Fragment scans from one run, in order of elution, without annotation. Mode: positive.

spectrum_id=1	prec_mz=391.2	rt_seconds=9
mz        RA
-------------------
149.0     54
166.9     48
250.8     9
259.9     14
260.6     4
277.7     18
278.8     100
299.1     5
373.8     15
//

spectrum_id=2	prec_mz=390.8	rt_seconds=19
mz        RA
-------------------
112.5     4
149.0     62
166.7     100
260.3     9
278.6     73
298.6     6
//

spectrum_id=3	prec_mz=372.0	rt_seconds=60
mz        RA
-------------------
110.9     4
129.6     10
259.0     15
284.9     3
285.7     5
354.9     100
355.9     79
//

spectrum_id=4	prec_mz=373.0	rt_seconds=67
mz        RA
-------------------
130.8     5
146.8     7
284.5     6
286.8     21
355.6     37
356.8     100
373.1     11
//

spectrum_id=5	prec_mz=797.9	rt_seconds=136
mz        RA
-------------------
370.5     36
407.8     97
473.7     84
519.9     26
520.5     24
552.1     47
641.2     100
648.4     52
666.2     48
685.8     48
702.4     40
733.8     39
//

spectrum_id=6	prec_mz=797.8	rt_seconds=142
mz        RA
-------------------
610.2     22
674.2     19
686.2     7
692.7     65
726.1     75
747.9     10
776.6     5
782.9     100
//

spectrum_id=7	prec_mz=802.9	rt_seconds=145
mz        RA
-------------------
524.1     25
704.0     37
740.4     100
756.5     6
783.3     55
784.3     35
//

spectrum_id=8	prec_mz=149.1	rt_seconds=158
mz        RA
-------------------
72.8      5
92.8      4
102.0     5
116.6     100
118.9     13
120.3     6
129.8     8
131.2     9
132.9     7
134.5     37
135.8     3
147.2     3
148.8     6
//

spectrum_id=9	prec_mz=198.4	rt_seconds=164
mz        RA
-------------------
124.6     36
138.8     10
151.3     13
157.2     17
161.8     5
162.6     31
165.7     100
167.1     13
170.9     25
171.7     6
172.6     7
179.5     6
181.0     20
183.5     24
185.3     21
188.0     12
//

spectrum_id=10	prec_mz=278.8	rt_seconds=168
mz        RA
-------------------
149.1     100
150.1     9
166.7     81
188.7     8
204.7     69
215.1     35
219.9     4
225.0     3
232.0     15
249.7     7
251.2     5
259.6     13
263.6     9
264.6     15
267.7     5
//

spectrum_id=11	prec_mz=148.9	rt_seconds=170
mz        RA
-------------------
101.7     4
115.8     13
116.6     100
129.8     11
130.9     6
134.4     28
//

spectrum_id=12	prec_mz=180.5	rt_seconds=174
mz        RA
-------------------
104.8     30
122.9     5
147.8     11
148.6     39
149.8     23
161.9     13
162.8     100
166.5     75
//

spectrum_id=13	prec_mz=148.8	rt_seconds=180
mz        RA
-------------------
116.6     100
121.1     5
130.0     18
132.8     11
133.9     12
134.6     51
//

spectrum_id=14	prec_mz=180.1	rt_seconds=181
mz        RA
-------------------
76.5      5
104.7     17
107.0     35
118.5     7
133.4     14
146.6     28
149.7     15
161.0     29
162.8     100
//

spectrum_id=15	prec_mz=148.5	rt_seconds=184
mz        RA
-------------------
92.7      18
101.6     11
113.0     6
115.7     7
116.7     100
129.8     20
131.0     4
134.5     71
148.6     10
//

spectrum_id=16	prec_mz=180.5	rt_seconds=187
mz        RA
-------------------
119.7     9
122.6     12
136.4     10
147.7     8
149.7     8
152.8     4
162.9     100
165.4     46
//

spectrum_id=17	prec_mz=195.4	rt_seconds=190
mz        RA
-------------------
84.7      8
88.9      17
120.8     8
134.4     3
138.1     4
140.9     6
162.6     100
177.1     8
180.4     60
181.5     23
192.4     6
//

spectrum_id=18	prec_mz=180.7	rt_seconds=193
mz        RA
-------------------
91.5      11
104.4     8
106.0     21
113.0     14
119.9     13
122.7     17
135.3     15
147.6     36
148.7     21
149.6     5
151.8     3
162.8     100
163.5     5
165.3     10
166.0     12
166.7     31
//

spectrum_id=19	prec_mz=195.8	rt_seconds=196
mz        RA
-------------------
106.1     6
163.1     22
163.8     100
165.8     3
177.5     4
178.5     5
179.9     7
180.8     11
181.6     38
195.7     4
//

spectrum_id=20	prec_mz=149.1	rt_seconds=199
mz        RA
-------------------
102.2     14
114.8     4
116.6     100
117.8     10
121.1     6
122.0     21
131.0     8
134.6     34
//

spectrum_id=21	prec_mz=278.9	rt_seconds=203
mz        RA
-------------------
149.0     54
166.7     100
177.2     15
204.5     41
238.4     29
259.9     5
263.6     9
278.5     6
//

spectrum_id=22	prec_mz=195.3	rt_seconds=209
mz        RA
-------------------
72.9      8
88.6      14
112.9     4
120.6     4
122.8     5
161.7     12
162.7     100
167.0     11
170.6     11
175.2     6
176.8     37
180.5     21
185.3     12
195.3     5
//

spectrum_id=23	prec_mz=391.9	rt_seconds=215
mz        RA
-------------------
149.0     100
150.1     3
166.8     55
260.6     17
278.7     62
279.7     5
//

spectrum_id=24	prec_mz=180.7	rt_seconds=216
mz        RA
-------------------
54.7      4
72.9      17
104.8     5
148.7     24
149.7     4
161.9     9
162.8     100
165.6     30
166.5     28
//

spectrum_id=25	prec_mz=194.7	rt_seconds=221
mz        RA
-------------------
71.8      9
92.9      16
94.8      3
131.4     17
132.0     13
134.7     7
138.9     14
146.7     10
151.0     5
158.9     9
161.7     71
162.9     28
169.7     7
174.4     6
176.8     28
179.4     100
180.1     29
192.9     12
//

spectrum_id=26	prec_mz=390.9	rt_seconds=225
mz        RA
-------------------
149.1     100
166.7     53
260.5     8
278.7     48
348.5     4
//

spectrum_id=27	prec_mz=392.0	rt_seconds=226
mz        RA
-------------------
112.5     4
149.0     100
150.0     6
165.9     6
166.8     41
167.8     6
260.0     5
260.6     6
261.6     4
278.7     45
279.7     6
295.7     3
//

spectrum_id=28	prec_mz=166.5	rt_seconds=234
mz        RA
-------------------
104.8     100
120.0     33
120.8     15
133.7     35
134.6     42
138.5     8
148.1     31
148.7     51
152.2     59
154.9     24
156.9     13
166.6     30
//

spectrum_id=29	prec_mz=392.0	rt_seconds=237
mz        RA
-------------------
112.7     8
149.0     100
150.1     12
166.8     63
260.5     16
278.1     4
278.8     54
279.9     11
369.0     3
//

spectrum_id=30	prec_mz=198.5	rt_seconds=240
mz        RA
-------------------
70.9      23
96.8      24
109.1     20
111.9     18
114.6     24
119.0     16
127.7     26
134.6     23
142.8     31
152.8     21
163.0     86
164.0     39
165.8     49
168.9     8
180.8     100
183.3     80
184.9     27
188.2     13
//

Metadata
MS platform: LCQ Advantage
Sample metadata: treatment: untreated; run type: medium control
Title: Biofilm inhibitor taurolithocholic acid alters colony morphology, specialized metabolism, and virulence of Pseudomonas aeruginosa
